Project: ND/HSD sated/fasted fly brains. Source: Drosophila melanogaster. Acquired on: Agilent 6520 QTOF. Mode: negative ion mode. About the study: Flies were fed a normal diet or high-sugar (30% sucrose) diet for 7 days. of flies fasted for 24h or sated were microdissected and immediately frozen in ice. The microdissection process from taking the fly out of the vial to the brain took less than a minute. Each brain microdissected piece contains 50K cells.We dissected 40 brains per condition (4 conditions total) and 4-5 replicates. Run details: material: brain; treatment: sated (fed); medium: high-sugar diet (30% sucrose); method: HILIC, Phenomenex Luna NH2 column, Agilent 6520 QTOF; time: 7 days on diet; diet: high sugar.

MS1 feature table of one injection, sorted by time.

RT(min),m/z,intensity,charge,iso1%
18.73,338.895,1.6e3,-,-
18.73,366.985,1.6e3,-,-
18.73,239.035,1.4e3,-,-
18.73,233.060,1.1e3,-,-
18.73,313.054,1.1e3,-,-
18.73,272.882,8.7e2,-,-
18.73,318.889,7.2e2,-,-
18.75,116.963,2.6e3,-,-
18.75,194.938,2.6e3,-,-
18.75,319.096,1.6e3,-,-
18.75,156.945,1.5e3,-,-
18.75,255.233,1.3e3,-,-
18.75,171.140,7.3e2,-,-
18.76,155.945,2.0e3,-,-
18.76,503.960,1.9e3,-,-
18.78,365.986,1.5e3,-,-
18.78,122.967,9.8e2,-,-
18.78,691.976,8.1e2,-,-
18.80,128.035,1.3e3,-,-
18.80,305.079,1.0e3,-,-
18.81,150.936,1.7e3,-,-
18.81,504.074,9.1e2,-,-
18.81,171.136,8.3e2,-,-
18.83,144.067,1.6e3,-,-
18.83,70.030,9.2e2,-,-
18.83,143.107,7.8e2,-,-
18.85,387.044,1.6e3,-,-
18.85,175.163,9.5e2,-,-
18.85,176.929,9.4e2,-,-
18.86,207.069,2.6e3,-,-
18.86,59.015,2.0e3,-,-
18.86,369.988,1.4e3,-,-
18.86,176.982,1.0e3,-,-
18.86,393.049,1.0e3,-,-
18.86,197.024,9.3e2,-,-
18.86,409.025,8.0e2,-,-
18.88,98.953,1.1e3,-,-
18.88,270.883,7.7e2,-,-
18.90,58.031,1.2e3,-,-
18.90,300.048,8.4e2,-,-
18.90,233.980,8.1e2,-,-
18.96,329.040,2.1e3,-,-
18.96,176.939,9.6e2,-,-
18.98,147.038,1.0e3,-,-
18.98,122.976,9.6e2,-,-
18.98,254.916,9.2e2,-,-
18.98,233.055,8.3e2,-,-
18.98,187.105,7.6e2,-,-
19.00,71.022,2.4e3,-,-
19.00,138.949,1.4e3,-,-
19.00,73.038,1.0e3,-,-
19.01,136.033,1.4e3,-,-
19.01,192.911,1.2e3,-,-
19.01,139.038,1.2e3,-,-
19.03,139.006,1.7e3,-,-
19.03,152.054,9.2e2,-,-
19.03,283.272,8.1e2,-,-
19.05,1000.930,1.1e3,-,-
19.05,466.952,9.7e2,-,-
19.05,254.969,8.0e2,-,-
19.06,207.079,2.2e3,-,-
19.06,240.014,1.7e3,-,-
19.06,236.000,1.5e3,-,-
19.06,462.948,1.0e3,-,-
19.06,300.060,9.5e2,-,-
19.06,317.991,9.3e2,-,-
19.08,314.976,2.7e3,-,-
19.08,135.038,2.0e3,-,-
19.08,59.022,1.1e3,-,-
19.08,171.146,1.1e3,-,-
19.08,270.889,1.1e3,-,-
19.08,196.918,8.9e2,-,-
19.10,347.012,1.3e3,-,-
19.10,176.989,1.2e3,-,-
19.10,269.023,1.0e3,-,-
19.10,691.984,8.5e2,-,-
19.11,307.007,2.2e3,-,-
19.11,351.017,1.5e3,-,-
19.11,437.061,1.3e3,-,-
19.11,198.964,1.2e3,-,-
19.11,524.973,8.8e2,-,-
19.11,427.993,7.6e2,-,-
19.11,342.026,7.0e2,-,-
19.13,531.099,2.7e3,-,-
19.13,525.077,2.2e3,-,-
19.13,428.990,2.2e3,-,-
19.13,112.049,1.9e3,-,-
19.13,255.243,1.3e3,-,-
19.13,422.977,1.1e3,-,-
19.13,576.959,1.1e3,1,38
19.13,422.000,9.4e2,-,-
19.13,78.967,8.7e2,-,-
19.13,344.023,8.5e2,-,-
19.13,547.060,8.0e2,-,-
19.15,337.008,2.7e3,-,-
19.15,414.982,2.4e3,-,-
19.15,199.007,1.0e3,-,-
19.15,384.979,9.0e2,-,-
19.15,594.968,7.6e2,-,-
19.15,474.942,7.4e2,-,-
19.16,492.959,1.5e3,-,-
19.16,143.112,9.1e2,-,-
19.16,488.960,7.7e2,-,-
19.18,248.981,2.2e3,-,-
19.18,326.907,1.7e3,-,-
19.18,255.237,1.0e3,-,-
19.18,578.819,9.4e2,-,-
19.18,516.989,8.6e2,-,-
19.18,188.061,8.6e2,-,-
19.18,59.015,8.5e2,-,-
19.18,137.941,8.4e2,-,-
19.18,309.107,7.6e2,-,-
19.20,188.970,1.9e3,-,-
19.20,157.132,1.6e3,-,-
19.20,150.943,1.2e3,-,-
19.20,518.857,1.1e3,1,38
19.20,500.848,8.7e2,-,-
19.21,474.851,2.5e3,-,-
19.21,628.060,1.7e3,1,22
19.21,1000.922,1.2e3,-,-
19.21,691.977,8.9e2,-,-
19.21,259.924,8.8e2,-,-
19.21,156.032,7.9e2,-,-
19.21,311.902,7.8e2,-,-
19.21,579.824,7.5e2,-,-
19.23,1002.922,1.4e3,-,-
19.23,440.876,1.3e3,-,-
19.23,134.973,1.1e3,-,-
19.23,176.047,9.5e2,-,-
19.23,409.195,9.4e2,-,-
19.23,114.930,9.4e2,-,-
19.25,370.876,1.9e3,-,-
19.25,395.873,1.4e3,-,-
19.25,334.864,1.1e3,-,-
19.25,254.911,1.0e3,-,-
19.25,430.845,8.9e2,-,-
19.26,335.903,2.4e3,-,-
19.26,352.862,2.2e3,-,-
19.26,348.908,1.4e3,-,-
19.26,293.894,1.4e3,-,-
19.26,395.867,1.3e3,-,-
19.26,456.834,1.2e3,-,-
19.26,412.826,1.2e3,-,-
19.26,312.902,1.2e3,-,-
19.26,118.945,1.2e3,-,-
19.26,254.908,1.1e3,-,-
19.26,272.883,1.1e3,-,-
19.26,426.885,9.4e2,-,-
19.26,302.536,8.0e2,-,-
19.26,155.064,7.3e2,-,-
19.28,370.870,2.0e3,-,-
19.28,274.889,1.8e3,-,-
19.28,430.838,1.0e3,-,-
19.28,473.847,8.3e2,-,-
19.30,270.935,9.3e2,-,-
19.30,233.050,8.1e2,-,-
19.30,88.042,7.1e2,-,-
19.31,198.956,1.4e3,-,-
19.31,444.904,1.1e3,-,-
19.31,476.841,1.1e3,-,-
19.31,365.932,9.7e2,-,-
19.31,88.991,7.5e2,-,-
19.33,156.950,2.3e3,-,-
19.33,340.931,1.4e3,-,-
19.33,393.061,8.7e2,-,-
19.33,173.114,8.3e2,-,-
19.33,137.938,8.1e2,-,-
19.35,337.899,2.0e3,-,-
19.35,287.951,1.4e3,-,-
19.35,173.078,7.9e2,-,-
19.36,155.948,2.6e3,-,-
19.36,192.904,1.4e3,-,-
19.36,587.028,1.2e3,-,-
19.36,171.065,1.1e3,-,-
19.38,233.925,2.6e3,-,-
19.38,270.884,1.7e3,-,-
19.38,412.309,1.6e3,-,-
19.38,138.941,1.6e3,-,-
19.38,171.068,1.4e3,-,-
19.38,214.913,1.3e3,-,-
19.38,364.889,1.3e3,-,-
19.38,414.874,1.2e3,-,-
19.38,122.969,8.3e2,-,-
19.40,194.936,2.7e3,-,-
19.40,234.923,2.3e3,-,-
19.40,705.989,1.6e3,-,-
19.40,294.890,1.5e3,-,-
19.40,176.931,1.4e3,-,-
19.40,534.810,1.4e3,-,-
19.40,152.933,1.1e3,-,-
19.40,254.960,1.0e3,-,-
19.40,318.888,7.3e2,-,-
19.43,156.946,2.3e3,-,-
19.43,306.077,2.3e3,-,-
19.43,784.149,2.2e3,1,32
19.43,132.938,1.7e3,-,-
19.43,338.894,1.4e3,-,-
19.43,94.981,9.8e2,-,-
19.43,337.062,7.7e2,-,-
19.45,275.093,1.7e3,-,-
